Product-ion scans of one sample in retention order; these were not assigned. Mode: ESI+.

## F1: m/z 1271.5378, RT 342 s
"m/z","Relative"
"469.275","18"
"529.288","14"
"530.304","11"
"911.417","12"
"971.435","11"
"1091.466","16"
"1092.464","19"
"1151.482","26"
"1153.494","14"
"1211.512","24"
"1212.496","21"
"1267.572","15"
"1269.568","12"
"1271.528","100"

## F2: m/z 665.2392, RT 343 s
"m/z","Relative"
"133.076","5"
"265.124","7"
"311.145","5"
"337.103","62"
"338.104","19"
"339.110","9"
"351.119","100"
"352.121","18"
"365.135","6"
"366.138","5"
"419.738","5"
"561.343","5"
"631.386","5"
"663.407","6"

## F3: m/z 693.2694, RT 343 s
"m/z","Relative"
"107.084","12"
"135.084","10"
"203.021","11"
"208.127","14"
"229.182","10"
"351.119","82"
"352.122","26"
"353.226","11"
"365.134","100"
"366.135","31"
"367.145","13"
"381.263","12"
"449.302","13"
"691.426","11"

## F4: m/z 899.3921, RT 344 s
"m/z","Relative"
"91.054","4"
"147.111","4"
"173.130","4"
"181.100","6"
"199.148","4"
"207.109","5"
"219.136","7"
"277.190","6"
"337.210","7"
"479.243","4"
"599.289","8"
"818.385","5"
"819.399","5"
"899.388","100"

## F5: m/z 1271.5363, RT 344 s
"m/z","Relative"
"529.288","12"
"851.385","14"
"912.420","12"
"971.416","12"
"1031.447","11"
"1091.476","23"
"1092.460","30"
"1151.487","30"
"1152.502","20"
"1211.501","25"
"1212.496","15"
"1213.500","13"
"1267.577","14"
"1271.527","100"

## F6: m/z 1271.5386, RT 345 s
"m/z","Relative"
"117.072","15"
"219.107","10"
"529.286","10"
"851.388","14"
"911.390","15"
"971.425","14"
"1091.455","22"
"1092.472","17"
"1151.476","25"
"1153.502","18"
"1211.500","19"
"1212.500","14"
"1267.584","11"
"1271.523","100"

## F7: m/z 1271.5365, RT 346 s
"m/z","Relative"
"117.069","13"
"231.119","11"
"529.308","11"
"971.424","12"
"1031.441","19"
"1091.465","31"
"1092.468","26"
"1093.467","17"
"1151.489","41"
"1152.490","18"
"1212.515","14"
"1267.587","18"
"1269.511","11"
"1271.533","100"

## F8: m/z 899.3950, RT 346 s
"m/z","Relative"
"123.079","12"
"131.085","11"
"157.104","12"
"177.094","15"
"183.116","12"
"258.171","13"
"277.194","16"
"337.212","14"
"479.238","12"
"659.308","12"
"818.399","24"
"867.484","14"
"897.473","17"
"899.389","100"

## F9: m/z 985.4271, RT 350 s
"m/z","Relative"
"117.067","11"
"133.065","12"
"232.125","13"
"363.231","12"
"423.259","14"
"439.183","9"
"445.229","9"
"543.298","13"
"565.273","11"
"626.302","12"
"685.318","18"
"745.332","14"
"982.495","10"
"985.423","100"

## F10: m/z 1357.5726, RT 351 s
"m/z","Relative"
"401.209","9"
"997.433","11"
"999.472","9"
"1057.457","12"
"1117.470","9"
"1118.488","9"
"1177.513","16"
"1178.490","10"
"1237.527","26"
"1297.554","33"
"1298.558","18"
"1299.551","13"
"1353.603","11"
"1357.562","100"

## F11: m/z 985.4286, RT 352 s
"m/z","Relative"
"117.069","19"
"145.101","10"
"218.107","10"
"219.112","13"
"303.209","13"
"363.231","14"
"505.258","20"
"565.272","16"
"625.297","11"
"685.328","11"
"865.387","9"
"981.495","12"
"983.486","10"
"985.424","100"

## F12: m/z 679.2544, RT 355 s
"m/z","Relative"
"105.032","3"
"317.175","4"
"335.158","3"
"335.188","4"
"337.103","100"
"338.106","18"
"353.198","4"
"357.306","3"
"365.134","37"
"366.139","15"
"367.132","5"
"623.406","3"
"675.400","3"
"677.338","12"

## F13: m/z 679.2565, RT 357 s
"m/z","Relative"
"150.067","2"
"202.107","2"
"218.166","2"
"337.103","100"
"337.183","3"
"338.106","20"
"339.107","3"
"364.213","3"
"365.135","88"
"366.139","29"
"367.139","4"
"381.194","3"
"643.406","3"
"676.388","3"

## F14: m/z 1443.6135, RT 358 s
"m/z","Relative"
"131.084","9"
"599.359","10"
"701.376","10"
"1083.481","16"
"1203.502","19"
"1263.541","20"
"1264.557","12"
"1323.564","14"
"1324.579","21"
"1383.578","35"
"1384.589","21"
"1385.583","25"
"1440.667","15"
"1443.606","100"

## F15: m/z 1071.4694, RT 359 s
"m/z","Relative"
"117.067","9"
"131.082","5"
"145.099","6"
"249.167","9"
"450.277","8"
"509.290","6"
"651.306","6"
"771.357","6"
"831.369","6"
"990.449","8"
"1067.500","7"
"1068.505","6"
"1069.526","7"
"1071.459","100"

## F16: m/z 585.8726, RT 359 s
"m/z","Relative"
"105.035","12"
"107.082","14"
"109.106","18"
"133.086","19"
"173.118","12"
"189.110","13"
"271.231","12"
"574.884","17"
"575.393","17"
"577.358","17"
"583.301","11"
"583.388","55"
"583.890","53"
"585.869","100"

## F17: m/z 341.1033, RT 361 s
"m/z","Relative"
"93.069","5"
"105.032","39"
"134.099","4"
"149.057","7"
"151.149","5"
"155.079","5"
"163.074","100"
"164.078","8"
"197.097","4"
"241.196","4"
"246.159","5"
"321.177","5"
"323.226","5"
"339.107","11"

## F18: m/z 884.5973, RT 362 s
"m/z","Relative"
"118.077","17"
"125.092","9"
"227.130","18"
"261.103","9"
"272.172","10"
"295.222","14"
"400.951","10"
"541.923","9"
"661.250","9"
"705.484","12"
"795.333","10"
"836.450","10"
"869.487","10"
"884.596","100"

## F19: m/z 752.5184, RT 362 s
"m/z","Relative"
"124.080","9"
"133.087","16"
"147.078","9"
"233.186","21"
"251.040","18"
"277.212","8"
"321.245","9"
"333.177","11"
"334.174","13"
"365.133","17"
"376.838","10"
"397.242","9"
"735.492","23"
"752.514","100"

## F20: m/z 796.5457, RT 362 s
"m/z","Relative"
"114.106","11"
"133.084","11"
"149.063","10"
"181.120","10"
"199.150","16"
"211.071","11"
"247.092","10"
"251.118","11"
"332.104","11"
"453.228","11"
"600.281","11"
"624.302","13"
"727.477","11"
"796.538","100"

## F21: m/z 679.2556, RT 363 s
"m/z","Relative"
"184.072","14"
"319.191","16"
"333.172","15"
"335.218","10"
"337.101","50"
"337.203","18"
"338.107","26"
"338.202","8"
"355.207","11"
"357.197","9"
"362.122","13"
"365.135","100"
"366.140","40"
"369.194","9"

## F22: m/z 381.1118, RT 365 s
"m/z","Relative"
"105.033","100"
"123.116","9"
"163.075","32"
"164.078","8"
"165.095","11"
"252.010","12"
"270.024","11"
"297.986","11"
"310.048","20"
"316.000","13"
"317.003","11"
"334.014","12"
"379.204","8"
"381.107","45"

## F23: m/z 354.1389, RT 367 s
"m/z","Relative"
"105.032","45"
"106.036","19"
"109.097","6"
"117.071","7"
"133.101","6"
"163.074","26"
"177.097","6"
"227.091","7"
"253.101","6"
"270.054","6"
"293.114","11"
"319.270","7"
"332.169","7"
"354.136","100"

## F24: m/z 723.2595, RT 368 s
"m/z","Relative"
"107.088","1"
"184.071","1"
"233.132","1"
"311.121","1"
"311.163","1"
"339.170","1"
"381.108","100"
"382.112","22"
"382.712","1"
"383.108","10"
"384.114","2"
"420.703","1"
"554.285","1"
"720.450","1"

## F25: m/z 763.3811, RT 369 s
"m/z","Relative"
"105.034","9"
"160.990","10"
"163.073","7"
"179.001","6"
"221.050","7"
"365.137","18"
"417.066","6"
"418.081","7"
"421.231","100"
"422.231","24"
"427.105","6"
"436.093","7"
"437.084","14"
"438.075","6"

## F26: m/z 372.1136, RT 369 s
"m/z","Relative"
"105.032","77"
"163.074","58"
"164.077","44"
"209.057","12"
"215.108","10"
"217.978","10"
"295.017","10"
"309.093","15"
"310.087","10"
"313.057","10"
"354.337","13"
"355.318","14"
"370.111","100"
"372.114","25"

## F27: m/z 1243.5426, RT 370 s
"m/z","Relative"
"129.068","14"
"205.100","15"
"215.149","13"
"235.144","13"
"265.159","13"
"1003.447","13"
"1063.471","22"
"1064.449","12"
"1123.482","22"
"1124.491","27"
"1125.499","16"
"1184.522","12"
"1239.583","16"
"1243.531","100"

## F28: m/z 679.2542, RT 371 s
"m/z","Relative"
"107.084","1"
"163.071","1"
"275.207","2"
"319.190","2"
"337.103","42"
"337.201","2"
"338.107","10"
"339.108","3"
"365.135","100"
"366.137","25"
"367.140","4"
"387.201","1"
"491.339","2"
"677.308","1"

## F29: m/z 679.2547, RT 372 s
"m/z","Relative"
"107.084","3"
"133.103","2"
"337.103","41"
"337.208","3"
"338.107","7"
"365.135","100"
"366.136","37"
"367.139","6"
"473.316","2"
"491.329","2"
"523.340","2"
"645.423","3"
"677.376","4"
"677.448","3"

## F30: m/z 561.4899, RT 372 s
"m/z","Relative"
"95.090","6"
"109.102","7"
"166.090","6"
"173.129","11"
"183.113","10"
"235.176","8"
"251.122","6"
"339.137","6"
"419.212","6"
"479.308","6"
"543.468","6"
"545.343","6"
"559.330","8"
"561.483","100"

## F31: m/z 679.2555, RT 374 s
"m/z","Relative"
"111.079","1"
"151.038","1"
"207.115","2"
"223.136","2"
"337.105","32"
"337.200","2"
"338.106","13"
"355.213","2"
"365.135","100"
"366.138","21"
"367.139","5"
"448.768","1"
"676.284","2"
"677.391","2"

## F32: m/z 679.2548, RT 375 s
"m/z","Relative"
"198.066","2"
"337.103","30"
"338.105","14"
"339.114","3"
"341.217","2"
"355.205","2"
"365.135","100"
"365.205","2"
"366.137","13"
"367.140","5"
"420.194","3"
"521.318","2"
"677.287","2"
"677.377","5"

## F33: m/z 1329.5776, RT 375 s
"m/z","Relative"
"647.369","12"
"769.414","12"
"849.406","12"
"1029.459","15"
"1089.487","18"
"1149.513","19"
"1150.520","14"
"1209.531","27"
"1210.540","19"
"1269.551","25"
"1270.561","23"
"1324.615","17"
"1325.627","17"
"1329.572","100"

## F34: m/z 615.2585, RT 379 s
"m/z","Relative"
"301.141","6"
"319.221","5"
"337.103","100"
"338.108","19"
"365.137","6"
"407.289","12"
"425.302","10"
"577.385","5"
"578.384","7"
"595.393","12"
"596.400","12"
"597.398","6"
"612.462","8"
"613.410","9"

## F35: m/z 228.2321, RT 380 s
"m/z","Relative"
"105.033","7"
"109.104","7"
"149.057","12"
"158.154","6"
"163.940","6"
"169.083","7"
"173.127","7"
"176.093","7"
"181.064","6"
"185.101","6"
"195.110","7"
"207.064","8"
"215.184","8"
"228.230","100"

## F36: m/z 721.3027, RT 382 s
"m/z","Relative"
"151.114","7"
"192.949","8"
"309.188","9"
"365.136","89"
"366.135","31"
"373.185","11"
"379.026","7"
"379.150","100"
"380.151","28"
"381.115","8"
"705.396","8"
"705.484","9"
"717.420","10"
"719.421","9"

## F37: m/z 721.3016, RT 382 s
"m/z","Relative"
"124.078","7"
"177.115","7"
"349.202","9"
"362.247","8"
"365.136","97"
"366.133","15"
"367.158","10"
"379.151","100"
"380.155","29"
"381.162","7"
"705.461","10"
"705.481","8"
"719.307","9"
"719.374","7"

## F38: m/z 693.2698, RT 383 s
"m/z","Relative"
"146.109","8"
"177.118","13"
"195.136","8"
"337.102","39"
"338.104","22"
"339.116","8"
"365.133","13"
"366.134","10"
"379.148","100"
"380.153","25"
"639.431","10"
"681.999","8"
"690.493","10"
"691.429","8"

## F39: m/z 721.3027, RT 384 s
"m/z","Relative"
"177.092","12"
"177.160","8"
"184.075","10"
"247.204","10"
"252.055","8"
"365.133","100"
"366.137","19"
"377.190","8"
"379.151","91"
"380.157","18"
"381.117","8"
"381.161","9"
"705.477","13"
"718.478","9"

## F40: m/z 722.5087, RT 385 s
"m/z","Relative"
"133.053","7"
"137.059","7"
"165.092","7"
"177.081","6"
"184.072","8"
"295.701","6"
"365.133","46"
"366.134","19"
"379.150","100"
"380.155","33"
"705.475","7"
"706.474","7"
"719.534","7"
"722.501","67"

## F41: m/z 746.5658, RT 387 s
"m/z","Relative"
"107.084","7"
"233.070","6"
"263.169","7"
"270.243","6"
"283.260","6"
"341.198","8"
"397.232","8"
"610.368","8"
"674.470","6"
"727.510","9"
"729.404","8"
"729.541","11"
"744.539","9"
"746.559","100"

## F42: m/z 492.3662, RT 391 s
"m/z","Relative"
"133.083","33"
"295.688","18"
"384.234","13"
"392.748","15"
"483.848","100"
"484.349","69"
"484.850","22"
"485.362","18"
"486.322","33"
"486.836","17"
"489.358","17"
"490.303","24"
"490.811","36"
"492.361","100"

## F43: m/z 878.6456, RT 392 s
"m/z","Relative"
"135.118","3"
"185.074","2"
"189.115","3"
"269.100","2"
"350.206","3"
"354.172","3"
"567.364","2"
"571.905","2"
"814.862","3"
"861.612","7"
"862.620","5"
"863.591","4"
"874.471","2"
"878.638","100"

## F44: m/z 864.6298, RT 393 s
"m/z","Relative"
"133.086","19"
"134.092","6"
"177.105","7"
"225.126","6"
"301.266","8"
"337.677","6"
"406.257","7"
"608.688","7"
"847.593","7"
"848.585","8"
"861.616","13"
"861.713","8"
"862.627","11"
"864.623","100"

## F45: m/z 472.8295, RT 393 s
"m/z","Relative"
"133.085","27"
"221.138","21"
"370.733","17"
"371.227","18"
"393.734","16"
"461.836","76"
"462.340","64"
"462.837","22"
"464.311","34"
"464.813","59"
"465.312","20"
"470.347","42"
"470.848","39"
"472.826","100"

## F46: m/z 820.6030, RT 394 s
"m/z","Relative"
"105.035","8"
"163.075","10"
"199.134","7"
"221.136","8"
"243.150","6"
"265.165","14"
"271.262","6"
"283.261","6"
"380.964","6"
"803.589","8"
"804.571","12"
"817.595","7"
"818.591","14"
"820.599","100"

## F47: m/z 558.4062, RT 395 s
"m/z","Relative"
"124.080","4"
"133.084","11"
"177.112","5"
"333.188","4"
"377.215","6"
"458.786","10"
"507.371","9"
"525.380","5"
"549.886","18"
"550.392","11"
"550.893","5"
"551.395","5"
"552.368","11"
"558.402","100"

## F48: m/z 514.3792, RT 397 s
"m/z","Relative"
"133.085","11"
"177.114","9"
"315.286","10"
"414.762","9"
"415.265","7"
"417.232","8"
"495.388","21"
"496.392","6"
"505.862","81"
"506.363","29"
"506.860","10"
"508.339","23"
"512.413","57"
"514.375","100"

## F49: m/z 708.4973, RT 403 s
"m/z","Relative"
"365.132","9"
"366.138","3"
"367.210","1"
"383.220","1"
"384.242","1"
"404.154","1"
"422.172","1"
"519.332","1"
"687.512","2"
"693.452","1"
"704.549","4"
"705.542","8"
"706.346","1"
"708.494","100"

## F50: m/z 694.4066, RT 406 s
"m/z","Relative"
"147.046","13"
"191.073","14"
"211.172","10"
"221.083","16"
"235.095","14"
"239.093","17"
"243.161","10"
"265.120","10"
"283.263","20"
"355.281","40"
"365.137","10"
"497.277","39"
"498.275","20"
"694.403","100"

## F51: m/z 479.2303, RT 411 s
"m/z","Relative"
"133.084","14"
"177.111","16"
"183.209","10"
"195.124","4"
"219.124","4"
"221.137","9"
"265.160","6"
"271.264","4"
"283.174","64"
"284.175","6"
"315.290","6"
"465.377","100"
"466.382","13"
"479.227","69"

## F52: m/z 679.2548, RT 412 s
"m/z","Relative"
"149.098","8"
"184.071","5"
"227.123","8"
"337.103","71"
"338.108","14"
"339.106","7"
"355.279","7"
"365.135","100"
"366.137","29"
"367.144","9"
"661.422","6"
"676.456","9"
"677.415","6"
"677.472","6"

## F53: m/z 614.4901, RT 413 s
"m/z","Relative"
"133.084","12"
"177.111","5"
"221.140","5"
"265.160","4"
"271.261","3"
"283.172","2"
"309.194","3"
"315.287","4"
"415.252","10"
"416.256","3"
"597.457","37"
"598.458","13"
"599.462","5"
"614.482","100"

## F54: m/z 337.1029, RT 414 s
"m/z","Relative"
"151.096","10"
"152.093","3"
"157.104","3"
"176.069","3"
"217.142","3"
"227.157","3"
"294.683","4"
"331.069","3"
"337.103","100"

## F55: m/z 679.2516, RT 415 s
"m/z","Relative"
"127.101","4"
"144.062","4"
"197.136","4"
"257.089","5"
"265.191","6"
"283.261","5"
"337.103","44"
"338.107","13"
"365.134","100"
"366.135","34"
"367.147","4"
"608.380","4"
"645.447","4"
"677.484","20"

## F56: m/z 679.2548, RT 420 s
"m/z","Relative"
"117.090","6"
"133.083","15"
"177.111","10"
"243.153","6"
"311.292","35"
"312.295","6"
"330.241","7"
"337.104","74"
"338.107","14"
"353.206","6"
"365.134","100"
"366.138","26"
"667.487","6"
"677.475","9"

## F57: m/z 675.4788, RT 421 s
"m/z","Relative"
"102.068","5"
"146.097","4"
"163.075","8"
"177.112","4"
"184.073","4"
"251.147","4"
"291.195","5"
"311.293","4"
"337.104","44"
"338.109","6"
"365.135","100"
"366.137","14"
"652.609","4"
"675.472","37"

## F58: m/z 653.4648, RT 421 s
"m/z","Relative"
"124.081","8"
"133.085","15"
"146.092","14"
"177.110","14"
"199.092","7"
"221.138","12"
"289.158","7"
"311.296","26"
"313.164","7"
"337.102","100"
"338.106","30"
"365.131","9"
"651.411","9"
"653.458","69"

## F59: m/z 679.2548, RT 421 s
"m/z","Relative"
"133.086","5"
"163.078","4"
"311.299","5"
"337.103","65"
"338.108","7"
"346.240","5"
"365.134","100"
"366.138","33"
"367.139","8"
"401.210","4"
"415.231","5"
"669.956","5"
"675.974","6"
"677.384","5"

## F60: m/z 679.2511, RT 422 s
"m/z","Relative"
"337.104","55"
"338.107","15"
"339.105","5"
"365.135","100"
"366.139","27"
"367.144","5"
"382.696","4"
"453.328","4"
"515.737","4"
"558.205","4"
"663.436","4"
"676.488","4"
"677.355","4"
"677.396","5"

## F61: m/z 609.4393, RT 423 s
"m/z","Relative"
"102.067","4"
"133.085","8"
"163.074","30"
"177.110","6"
"221.118","12"
"311.291","6"
"395.365","19"
"396.372","9"
"526.428","6"
"531.383","17"
"532.391","4"
"600.920","8"
"601.426","6"
"609.435","100"

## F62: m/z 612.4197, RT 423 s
"m/z","Relative"
"133.085","27"
"177.108","19"
"311.294","20"
"333.185","19"
"395.365","49"
"396.367","25"
"531.384","32"
"532.390","19"
"600.929","19"
"601.424","24"
"609.435","100"
"609.936","96"
"610.437","57"
"612.414","85"

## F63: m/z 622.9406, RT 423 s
"m/z","Relative"
"105.032","23"
"133.087","6"
"163.074","100"
"164.076","7"
"177.114","6"
"221.117","15"
"222.119","14"
"311.292","15"
"337.103","22"
"369.134","19"
"607.251","17"
"608.257","6"
"619.903","6"
"620.397","7"

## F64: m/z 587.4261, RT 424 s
"m/z","Relative"
"133.086","11"
"144.080","5"
"155.098","4"
"177.111","5"
"311.292","4"
"333.186","5"
"427.297","4"
"578.911","16"
"579.412","14"
"579.917","9"
"581.384","9"
"581.893","10"
"582.385","6"
"587.422","100"

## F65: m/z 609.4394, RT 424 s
"m/z","Relative"
"133.084","18"
"163.073","33"
"221.116","22"
"267.161","10"
"311.255","9"
"311.294","28"
"333.188","10"
"365.133","9"
"375.998","8"
"395.366","26"
"396.368","9"
"531.386","20"
"600.924","35"
"609.439","100"

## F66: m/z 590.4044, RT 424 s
"m/z","Relative"
"133.085","12"
"177.112","16"
"221.138","8"
"289.157","7"
"311.293","9"
"337.104","10"
"578.912","19"
"579.410","11"
"581.386","10"
"581.893","10"
"587.423","81"
"587.924","78"
"588.429","50"
"590.403","100"

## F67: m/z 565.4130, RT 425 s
"m/z","Relative"
"133.085","10"
"177.113","2"
"245.221","2"
"325.196","3"
"334.187","2"
"377.216","3"
"556.897","26"
"557.397","16"
"557.897","6"
"559.375","9"
"559.874","6"
"560.373","2"
"563.372","3"
"565.410","100"

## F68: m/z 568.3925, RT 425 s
"m/z","Relative"
"133.084","12"
"134.086","6"
"177.111","12"
"333.195","7"
"556.898","30"
"557.399","40"
"557.904","12"
"558.407","7"
"559.372","17"
"559.875","13"
"565.410","90"
"565.911","90"
"566.415","57"
"568.390","100"

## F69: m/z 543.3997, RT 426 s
"m/z","Relative"
"124.080","2"
"133.084","6"
"177.110","2"
"232.125","2"
"327.760","2"
"333.185","3"
"436.776","3"
"526.399","2"
"534.884","31"
"535.385","15"
"535.889","5"
"537.359","9"
"537.860","6"
"543.397","100"

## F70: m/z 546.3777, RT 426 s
"m/z","Relative"
"133.086","18"
"177.111","10"
"377.213","7"
"534.883","25"
"535.384","42"
"535.884","21"
"537.363","36"
"537.862","8"
"538.361","9"
"538.867","8"
"543.397","82"
"543.899","92"
"544.398","61"
"546.375","100"

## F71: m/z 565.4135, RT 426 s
"m/z","Relative"
"133.084","31"
"267.160","15"
"325.190","19"
"337.106","21"
"365.135","19"
"383.296","15"
"396.284","14"
"432.261","14"
"556.904","24"
"557.395","28"
"557.783","15"
"559.868","24"
"563.357","14"
"565.409","100"

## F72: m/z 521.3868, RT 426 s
"m/z","Relative"
"133.085","9"
"177.112","3"
"333.189","3"
"406.247","4"
"414.758","6"
"417.739","4"
"512.871","39"
"513.372","21"
"513.874","14"
"514.366","4"
"515.345","16"
"515.847","6"
"516.356","7"
"521.385","100"

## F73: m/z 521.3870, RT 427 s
"m/z","Relative"
"133.085","6"
"177.109","4"
"199.123","3"
"285.277","3"
"329.303","3"
"371.784","4"
"414.767","4"
"512.870","40"
"513.370","23"
"513.875","7"
"515.349","17"
"515.851","9"
"516.350","4"
"521.383","100"

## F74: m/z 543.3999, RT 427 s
"m/z","Relative"
"177.113","12"
"233.069","10"
"263.230","10"
"479.265","11"
"492.371","19"
"498.497","12"
"525.370","13"
"534.886","34"
"535.386","34"
"535.913","15"
"537.372","14"
"541.355","13"
"541.431","13"
"543.397","100"

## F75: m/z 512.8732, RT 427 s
"m/z","Relative"
"177.091","29"
"177.109","19"
"221.139","18"
"265.157","25"
"327.755","20"
"329.305","28"
"406.247","31"
"417.237","18"
"501.317","17"
"504.353","20"
"504.861","18"
"510.352","40"
"510.812","19"
"512.870","100"

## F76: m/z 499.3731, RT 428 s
"m/z","Relative"
"133.084","14"
"309.189","7"
"349.772","5"
"384.234","6"
"395.229","5"
"468.847","7"
"490.857","83"
"491.358","43"
"491.860","13"
"493.334","28"
"493.837","19"
"494.328","7"
"497.344","5"
"499.372","100"

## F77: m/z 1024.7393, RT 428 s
"m/z","Relative"
"133.082","7"
"199.100","8"
"214.127","9"
"223.160","8"
"227.229","9"
"229.073","7"
"316.014","8"
"571.288","8"
"618.030","8"
"722.350","9"
"875.707","8"
"1021.605","8"
"1021.674","10"
"1024.735","100"

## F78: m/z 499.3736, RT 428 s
"m/z","Relative"
"133.084","13"
"177.111","5"
"285.275","5"
"329.299","4"
"339.713","3"
"392.746","8"
"490.858","81"
"491.360","48"
"491.861","17"
"492.362","7"
"493.334","31"
"493.839","29"
"494.337","6"
"499.371","100"

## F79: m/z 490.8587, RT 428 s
"m/z","Relative"
"133.084","19"
"175.150","17"
"177.110","21"
"285.280","11"
"317.702","13"
"349.767","13"
"384.232","28"
"392.745","15"
"393.249","15"
"482.341","25"
"487.831","13"
"488.818","12"
"489.316","16"
"490.856","100"

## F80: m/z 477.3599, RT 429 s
"m/z","Relative"
"133.083","9"
"177.114","8"
"243.147","5"
"362.223","12"
"362.724","7"
"370.733","15"
"373.213","6"
"468.844","100"
"469.346","55"
"469.847","25"
"471.321","56"
"471.822","21"
"472.322","6"
"477.357","56"

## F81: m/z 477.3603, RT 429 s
"m/z","Relative"
"124.082","8"
"133.086","13"
"221.138","7"
"362.221","8"
"362.723","6"
"370.736","10"
"373.213","8"
"460.332","7"
"468.844","100"
"469.345","70"
"469.845","26"
"471.321","43"
"471.824","25"
"477.356","62"

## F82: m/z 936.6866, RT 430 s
"m/z","Relative"
"133.085","5"
"254.891","2"
"470.203","2"
"499.149","2"
"573.347","3"
"661.328","3"
"685.831","3"
"795.356","3"
"796.842","3"
"919.646","10"
"920.660","4"
"932.606","2"
"933.564","4"
"936.683","100"

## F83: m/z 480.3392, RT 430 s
"m/z","Relative"
"133.085","13"
"329.301","13"
"362.226","13"
"373.214","14"
"468.844","99"
"469.348","69"
"469.845","25"
"471.321","100"
"471.824","60"
"472.323","21"
"477.357","65"
"477.858","36"
"478.361","17"
"480.338","81"

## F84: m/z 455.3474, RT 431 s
"m/z","Relative"
"133.087","17"
"285.277","10"
"340.206","12"
"348.721","9"
"349.226","7"
"438.315","9"
"446.831","100"
"447.333","54"
"447.832","17"
"448.330","8"
"449.307","50"
"449.811","36"
"450.311","11"
"455.344","69"

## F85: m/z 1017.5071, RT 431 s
"m/z","Relative"
"111.044","10"
"177.096","19"
"273.169","9"
"399.179","16"
"441.211","17"
"483.247","9"
"490.600","8"
"495.248","9"
"535.389","8"
"547.231","9"
"745.333","10"
"746.329","10"
"1013.475","11"
"1017.503","100"

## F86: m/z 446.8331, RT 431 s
"m/z","Relative"
"243.149","33"
"287.175","12"
"340.210","29"
"340.712","17"
"348.720","17"
"351.200","18"
"426.122","15"
"429.366","14"
"438.311","14"
"438.821","21"
"439.327","17"
"444.349","14"
"444.774","13"
"446.831","100"

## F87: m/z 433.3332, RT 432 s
"m/z","Relative"
"133.086","17"
"177.109","15"
"318.194","22"
"318.706","16"
"326.704","24"
"329.189","37"
"416.307","14"
"424.817","100"
"425.318","60"
"425.821","29"
"427.295","93"
"427.796","47"
"428.301","18"
"433.331","23"

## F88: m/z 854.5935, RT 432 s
"m/z","Relative"
"95.088","2"
"117.089","2"
"265.175","3"
"337.108","3"
"371.190","3"
"411.208","2"
"565.519","2"
"701.287","2"
"771.346","3"
"850.638","16"
"851.641","8"
"852.413","3"
"852.664","2"
"854.587","100"

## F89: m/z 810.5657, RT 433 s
"m/z","Relative"
"133.083","2"
"177.110","2"
"247.105","1"
"337.111","3"
"353.261","2"
"437.340","1"
"472.231","1"
"790.578","1"
"801.485","1"
"806.611","11"
"807.607","5"
"808.572","3"
"808.610","2"
"810.561","100"

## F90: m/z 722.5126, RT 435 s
"m/z","Relative"
"133.085","5"
"283.260","8"
"284.264","4"
"365.136","3"
"381.104","3"
"712.967","3"
"718.497","3"
"718.554","7"
"719.000","3"
"719.561","6"
"720.007","3"
"720.558","3"
"720.972","12"
"722.510","100"

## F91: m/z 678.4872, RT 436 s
"m/z","Relative"
"177.110","3"
"232.135","3"
"283.264","8"
"284.267","5"
"337.102","28"
"338.108","9"
"365.135","68"
"366.138","12"
"658.511","2"
"674.526","6"
"675.538","4"
"676.543","3"
"676.948","5"
"678.483","100"

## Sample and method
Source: Homo sapiens
Instrument: maXis
Material: skin swab
Dataset: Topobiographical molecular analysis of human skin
